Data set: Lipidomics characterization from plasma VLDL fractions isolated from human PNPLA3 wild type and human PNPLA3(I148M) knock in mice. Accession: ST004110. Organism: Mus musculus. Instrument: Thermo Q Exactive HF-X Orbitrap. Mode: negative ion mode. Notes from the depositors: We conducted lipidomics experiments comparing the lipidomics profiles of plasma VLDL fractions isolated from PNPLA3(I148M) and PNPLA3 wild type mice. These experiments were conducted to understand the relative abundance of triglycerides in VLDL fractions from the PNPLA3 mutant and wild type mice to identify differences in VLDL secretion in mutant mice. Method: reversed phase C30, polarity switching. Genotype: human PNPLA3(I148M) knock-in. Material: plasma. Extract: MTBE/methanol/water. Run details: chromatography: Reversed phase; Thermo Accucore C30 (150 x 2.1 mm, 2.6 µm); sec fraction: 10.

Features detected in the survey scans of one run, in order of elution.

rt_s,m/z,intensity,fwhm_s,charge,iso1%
2,239.9030,2.0e5,4,-,-
2,226.9658,1.8e5,4,-,-
12,253.0827,5.1e4,6,-,-
13,249.9637,5.2e4,9,-,-
14,249.2136,6.4e4,12,-,-
16,243.0604,6.3e4,11,-,-
16,248.8288,6.1e4,47,-,-
16,229.0375,5.1e4,9,-,-
18,281.0837,5.1e4,53,-,-
19,212.9790,5.1e4,36,-,-
21,235.9332,5.7e4,21,-,-
21,456.8982,4.7e4,42,-,-
25,514.8944,5.0e4,10,-,-
26,568.8933,6.5e4,22,-,-
26,514.9218,5.2e4,23,-,-
27,224.9732,9.8e4,11,-,-
27,249.1166,5.8e4,7,-,-
27,294.9539,5.5e4,13,-,-
27,239.0672,4.7e4,7,-,-
28,236.9296,1.0e5,25,-,-
28,249.0021,1.5e5,30,-,-
28,245.9891,5.2e4,7,-,-
28,356.9141,5.1e4,24,-,-
32,303.9140,1.1e5,5,-,-
32,352.8544,7.9e4,9,-,-
32,247.1054,5.5e4,34,-,-
33,466.9448,5.9e4,35,-,-
33,384.9359,5.6e4,39,-,-
33,301.5251,5.1e4,26,-,-
34,226.9657,6.0e4,31,-,-
36,620.8644,9.9e4,43,-,-
37,208.0726,8.5e4,20,-,-
37,224.9768,6.6e4,15,-,-
37,362.8761,5.0e4,41,-,-
38,225.8972,7.7e4,7,-,-
38,844.9484,6.6e4,17,-,-
38,356.8881,5.6e4,14,-,-
39,239.9029,5.0e4,18,-,-
39,229.9978,4.7e4,6,-,-
40,215.8684,6.9e4,6,-,-
40,226.8008,6.1e4,38,-,-
40,235.9192,5.9e4,52,-,-
40,304.9144,5.6e4,40,-,-
40,568.8932,5.1e4,19,-,-
41,349.8737,8.3e4,35,-,-
41,249.2139,5.8e4,20,-,-
42,347.8758,1.1e5,39,-,-
42,550.9451,5.1e4,16,-,-
42,480.9608,5.1e4,9,-,-
44,297.9853,6.3e4,13,-,-
44,325.1846,5.8e4,36,-,-
47,248.9494,1.5e5,11,-,-
47,588.9004,7.6e4,20,-,-
47,213.0556,5.1e4,5,-,-
48,227.9063,8.7e4,13,-,-
48,500.9067,6.0e4,44,-,-
48,610.8432,4.8e4,8,-,-
49,235.9333,5.1e4,27,-,-
50,339.9046,1.7e5,34,-,-
51,424.8886,1.2e5,38,-,-
51,329.1084,1.0e5,16,-,-
51,357.9047,9.7e4,34,-,-
51,248.9375,7.3e4,7,-,-
51,390.8220,5.9e4,31,-,-
52,380.9312,6.9e4,37,-,-
52,426.8861,6.2e4,12,-,-
52,844.9485,6.1e4,6,-,-
53,242.1766,6.0e4,32,-,-
54,622.8615,8.4e4,37,-,-
54,224.8033,7.6e4,34,-,-
54,247.7947,5.1e4,27,-,-
55,248.9407,1.7e5,12,-,-
55,249.0105,7.6e4,11,-,-
56,369.8785,1.5e5,41,-,-
56,378.9330,1.4e5,33,-,-
56,371.8765,1.0e5,25,-,-
56,224.8951,7.7e4,13,-,-
56,392.8199,7.3e4,51,-,-
56,210.8977,5.0e4,19,-,-
57,550.8806,6.2e4,38,-,-
58,225.7958,2.2e5,12,-,-
58,221.8006,2.0e5,21,-,-
58,224.9705,1.4e5,23,-,-
58,248.9495,1.3e5,10,-,-
58,248.8303,5.7e4,21,-,-
58,249.1190,5.6e4,48,-,-
59,231.9174,1.8e5,5,-,-
59,210.8339,1.3e5,4,-,-
59,325.1845,7.3e4,30,-,-
59,490.8582,4.8e4,12,-,-
60,240.9287,1.4e5,4,-,-
60,269.8444,1.4e5,4,-,-
60,218.9651,1.2e5,5,-,-
60,268.8011,1.2e5,5,-,-
60,296.8905,1.1e5,8,-,-
60,286.8621,9.2e4,4,-,-
60,225.0168,6.1e4,5,-,-
60,250.1603,5.8e4,68,-,-
61,225.8971,2.0e5,6,-,-
61,212.8492,1.7e5,4,-,-
61,349.9454,1.7e5,5,-,-
61,307.8980,1.5e5,5,-,-
61,306.9196,1.4e5,9,-,-
61,224.9676,1.4e5,10,-,-
61,213.8729,1.2e5,5,-,-
61,540.8551,1.1e5,16,-,-
61,228.9029,1.1e5,4,-,-
61,351.9421,8.8e4,5,-,-
61,227.8943,7.6e4,5,-,-
61,374.9070,7.3e4,10,-,-
61,456.9164,4.8e4,8,-,-
62,460.9105,1.6e5,10,-,-
62,508.8881,1.3e5,18,-,-
62,528.8325,1.2e5,12,-,-
62,219.8784,1.0e5,5,-,-
62,462.9078,8.4e4,10,-,-
63,492.8746,1.6e5,12,-,-
63,510.8836,1.4e5,14,-,-
63,222.8782,8.8e4,8,-,-
63,512.8808,7.9e4,15,-,-
63,226.9656,6.6e4,123,-,-
63,432.8653,6.5e4,12,-,-
63,288.8592,6.2e4,6,-,-
64,496.8687,1.5e5,13,-,-
64,474.9267,7.8e4,10,-,-
64,442.8947,6.9e4,10,-,-
64,532.8265,6.7e4,15,-,-
64,466.9446,6.4e4,13,-,-
64,578.8705,5.5e4,9,-,-
65,298.9433,1.1e5,9,-,-
65,542.8495,8.7e4,16,-,-
66,241.1446,1.9e5,13,-,-
66,248.9449,1.7e5,18,-,-
66,225.0073,9.3e4,8,-,-
66,298.1297,5.8e4,5,-,-
66,500.8535,4.8e4,5,-,-
67,534.9320,4.8e4,6,-,-
68,249.0048,2.1e5,24,-,-
68,494.8719,1.7e5,15,-,-
68,284.1141,1.1e5,11,-,-
68,458.9134,1.1e5,10,-,-
68,484.9550,9.8e4,14,-,-
68,384.9359,9.6e4,20,-,-
68,530.8298,9.4e4,12,-,-
68,251.0962,7.4e4,6,-,-
68,248.9368,7.2e4,7,-,-
68,514.9213,5.1e4,18,-,-
68,244.9083,2.1e5,13,-,-
68,520.9122,1.4e5,21,-,-
68,228.1602,7.2e4,9,-,-
68,458.8953,6.9e4,22,-,-
68,227.0714,5.2e4,5,-,-
68,486.9524,5.0e4,14,-,-
69,238.0722,9.7e4,7,-,-
69,544.8461,8.5e4,18,-,-
69,452.9235,6.6e4,11,-,-
69,257.1399,6.2e4,10,-,-
69,546.8430,5.7e4,8,-,-
69,456.8982,5.5e4,11,-,-
69,624.8598,4.9e4,8,-,-
69,343.0874,4.9e4,15,-,-
69,235.9332,4.7e4,11,-,-
70,249.2138,6.5e4,40,-,-
70,448.1386,6.2e4,9,-,-
70,227.0927,6.2e4,12,-,-
70,229.0508,5.6e4,19,-,-
70,237.0758,5.5e4,12,-,-
70,844.9484,5.4e4,16,-,-
71,226.8009,8.6e4,40,-,-
71,271.1553,6.1e4,7,-,-
71,269.1402,6.0e4,9,-,-
72,299.0269,1.0e5,8,-,-
72,261.1207,7.2e4,20,-,-
72,221.0820,7.1e4,18,-,-
74,261.1345,5.2e4,5,-,-
75,295.1555,1.3e5,7,-,-
75,258.1352,7.5e4,6,-,-
75,582.9091,5.0e4,15,-,-
75,480.9608,5.0e4,14,-,-
77,248.9537,2.1e5,7,-,-
77,213.0555,1.1e5,11,-,-
78,211.8307,2.2e5,3,-,-
78,253.1448,1.5e5,11,-,-
78,201.1130,1.4e5,8,-,-
78,250.9810,1.2e5,7,-,-
78,362.8759,6.6e4,35,-,-
78,324.9686,5.7e4,8,-,-
78,253.0828,5.5e4,9,-,-
78,275.0997,5.3e4,17,-,-
78,322.9710,1.1e5,7,-,-
78,209.1543,1.0e5,12,-,-
78,248.8505,5.8e4,17,-,-
78,251.0917,4.7e4,9,-,-
79,248.7300,1.0e5,20,-,-
80,215.1284,5.6e4,26,-,-
82,229.0375,5.4e4,23,-,-
83,248.9406,1.7e5,13,-,-
83,236.1055,9.9e4,11,-,-
83,333.0771,9.0e4,7,-,-
84,448.0426,2.1e5,11,-,-
84,245.9891,7.3e4,23,-,-
84,221.1544,6.6e4,7,-,-
84,229.1443,5.6e4,19,-,-
85,249.0094,6.8e4,6,-,-
85,310.1745,4.8e4,8,-,-
85,215.0508,4.7e4,12,-,-
87,242.0827,1.4e5,7,-,-
87,304.9146,5.2e4,7,-,-
87,317.0825,8.2e4,10,-,-
87,235.1703,6.4e4,7,-,-
87,219.0985,5.6e4,13,-,-
88,523.1017,1.4e5,9,1,34
88,227.7934,4.8e4,23,-,-
89,409.1087,2.0e5,9,1,30
89,224.8034,1.3e5,55,-,-
90,282.0985,8.7e4,9,-,-
90,248.8267,4.7e4,10,-,-
91,239.0673,5.3e4,8,-,-
92,275.8795,5.9e4,15,-,-
93,225.7956,2.1e5,43,-,-
93,272.8989,6.4e4,38,-,-
93,266.1610,5.7e4,13,-,-
94,250.1601,6.4e4,18,-,-
95,293.1401,1.0e5,8,-,-
95,552.9424,5.5e4,42,-,-
96,248.9495,1.3e5,7,-,-
96,224.8952,8.9e4,43,-,-
96,356.9141,6.4e4,20,-,-
96,582.9094,5.0e4,21,-,-
97,249.0065,1.5e5,9,-,-
97,304.9146,5.6e4,11,-,-
98,248.9538,2.1e5,9,-,-
99,265.1483,1.4e5,12,-,-
99,289.0876,7.9e4,8,-,-
99,249.9638,5.8e4,9,-,-
100,297.9853,5.6e4,14,-,-
102,248.8300,6.4e4,26,-,-
102,446.9068,6.2e4,7,-,-
103,219.0985,4.8e4,12,-,-
105,297.1533,2.1e5,13,-,-
106,242.1765,6.5e4,23,-,-
106,356.8882,6.0e4,31,-,-
107,235.9192,6.1e4,103,-,-
107,267.9192,4.9e4,11,-,-
108,233.1546,9.9e4,9,-,-
109,316.9613,5.1e4,8,-,-
110,486.9523,4.7e4,4,-,-
111,248.8264,5.0e4,11,-,-
111,247.7948,4.8e4,8,-,-
112,794.9519,6.6e4,53,-,-
112,331.9733,5.6e4,32,-,-
112,346.9963,4.6e4,15,-,-
113,248.9406,1.9e5,15,-,-
113,249.0099,9.0e4,12,-,-
113,343.9955,5.9e4,18,-,-
113,227.7934,5.0e4,14,-,-
114,508.8932,5.1e4,20,-,-
114,590.8992,4.7e4,6,-,-
114,446.9065,7.3e4,32,-,-
114,249.2140,7.0e4,14,-,-
116,248.9494,1.3e5,20,-,-
117,362.8760,6.0e4,14,-,-
117,245.9891,5.6e4,20,-,-
119,534.9316,6.4e4,19,-,-
120,794.9512,7.1e4,9,-,-
121,230.9560,9.6e4,75,-,-
121,239.9029,5.2e4,16,-,-
122,224.9629,8.5e4,15,-,-
123,844.9480,8.5e4,37,-,-
123,284.9430,6.6e4,32,-,-
123,356.8882,5.7e4,12,-,-
124,316.9612,5.0e4,9,-,-
124,243.0606,4.8e4,12,-,-
124,304.9145,6.2e4,39,-,-
125,242.1766,6.4e4,10,-,-
126,283.1917,8.4e4,16,-,-
126,460.8922,5.7e4,8,-,-
127,248.9369,1.1e5,8,-,-
128,249.2138,7.3e4,8,-,-
128,247.7949,5.3e4,29,-,-
130,267.9193,5.7e4,4,-,-
132,248.9445,1.7e5,12,-,-
132,458.8948,7.6e4,54,-,-
133,229.0080,6.6e4,140,-,-
133,272.8990,6.5e4,39,-,-
133,506.8717,5.1e4,8,-,-
133,359.9030,4.9e4,39,-,-
133,210.8977,4.9e4,16,-,-
134,610.8434,4.7e4,14,-,-
135,248.9495,1.3e5,30,-,-
138,249.1179,5.2e4,24,-,-
139,224.9657,9.5e4,29,-,-
139,582.9091,5.4e4,21,-,-
139,576.8829,4.9e4,13,-,-
140,253.0826,4.8e4,7,-,-
141,212.9790,5.8e4,80,-,-
141,624.8591,5.1e4,39,-,-
142,303.9137,1.5e5,9,-,-
142,236.9296,1.2e5,12,-,-
142,207.8367,1.2e5,7,-,-
142,205.8394,9.4e4,4,-,-
142,343.9954,5.6e4,13,-,-
142,540.9234,5.5e4,11,-,-
142,227.0281,5.2e4,18,-,-
143,654.8260,7.7e4,32,-,-
144,326.1880,8.7e4,17,-,-
145,208.0725,6.6e4,28,-,-
145,267.9190,5.6e4,13,-,-
146,249.2136,6.9e4,11,-,-
148,212.9790,5.9e4,19,-,-
150,249.0023,1.6e5,6,-,-
150,214.8793,5.6e4,39,-,-
150,249.2196,4.9e4,6,-,-
151,542.8537,5.3e4,63,-,-
152,239.0672,5.2e4,14,-,-
153,485.1400,8.3e4,5,-,-
153,346.9972,4.9e4,12,-,-
154,284.9429,7.1e4,31,-,-
154,297.9853,5.5e4,16,-,-
154,561.8784,4.9e4,50,-,-
157,481.9237,7.0e4,139,-,-
157,480.9608,6.1e4,12,-,-
158,312.9213,5.9e4,12,-,-
158,356.8883,6.2e4,36,-,-
159,242.1766,6.3e4,11,-,-
159,272.8990,5.7e4,12,-,-
159,438.8078,5.4e4,37,-,-
159,590.8980,4.8e4,11,-,-
160,236.9295,8.4e4,16,-,-
160,616.8703,5.1e4,10,-,-
162,514.8938,7.0e4,17,-,-
162,331.9730,6.7e4,21,-,-
162,346.9970,6.6e4,8,-,-
162,304.9145,5.5e4,14,-,-
164,208.0725,4.8e4,11,-,-
166,307.9375,1.4e5,6,-,-
166,556.8717,4.8e4,12,-,-
166,561.8780,6.1e4,14,-,-
168,248.9451,1.7e5,10,-,-
168,486.9521,6.5e4,23,-,-
168,235.9192,6.3e4,10,-,-
170,446.7684,1.9e5,6,-,-
170,222.8976,1.8e5,8,-,-
170,362.8759,1.4e5,5,-,-
170,227.9065,1.3e5,9,-,-
170,301.5252,1.1e5,5,-,-
170,285.9092,9.9e4,21,-,-
170,239.9029,9.7e4,27,-,-
170,214.8790,8.4e4,9,-,-
170,588.8352,7.2e4,10,-,-
172,534.9314,5.7e4,31,-,-
173,249.2137,7.1e4,19,-,-
173,471.9433,4.9e4,14,-,-
174,522.9099,6.4e4,11,-,-
174,610.8430,5.3e4,13,-,-
175,438.8077,5.5e4,7,-,-
175,248.9492,1.6e5,10,-,-
175,256.9554,1.3e5,186,-,-
175,227.0281,5.8e4,70,-,-
175,540.9237,5.5e4,15,-,-
176,219.0984,4.6e4,15,-,-
177,249.0016,2.0e5,12,-,-
177,794.9517,5.9e4,44,-,-
177,239.0672,5.1e4,12,-,-
178,245.9890,6.1e4,31,-,-
179,303.9136,9.1e4,11,-,-
179,284.9429,7.0e4,108,-,-
179,235.9332,5.7e4,12,-,-
180,602.8533,7.6e4,25,-,-
180,576.8822,5.3e4,12,-,-
181,204.9565,6.1e4,104,-,-
182,552.9427,7.9e4,12,-,-
182,460.8918,5.2e4,16,-,-
185,339.2004,1.3e5,21,-,-
185,574.3939,7.6e4,4,-,-
185,359.9028,6.1e4,28,-,-
185,503.9068,4.8e4,8,-,-
186,226.8007,7.1e4,35,-,-
186,247.1054,6.3e4,33,-,-
186,201.0988,5.4e4,4,-,-
186,506.8726,4.9e4,27,-,-
187,229.0508,6.3e4,6,-,-
188,331.9733,5.4e4,9,-,-
189,586.8381,5.6e4,33,-,-
189,219.0984,4.9e4,14,-,-
190,249.1168,7.0e4,13,-,-
192,272.8989,5.0e4,22,-,-
194,446.9064,5.9e4,27,-,-
195,371.8765,1.3e5,49,-,-
196,248.9424,2.0e5,22,-,-
198,522.9097,6.3e4,23,-,-
199,652.8286,7.6e4,36,-,-
199,561.8785,7.0e4,9,-,-
199,249.1201,6.9e4,20,-,-
199,634.8808,5.9e4,9,-,-
200,249.0076,2.0e5,6,-,-
200,362.8761,6.9e4,27,-,-
200,226.9655,5.5e4,23,-,-
200,641.3780,6.2e4,7,-,-
201,513.3697,1.0e5,8,-,-
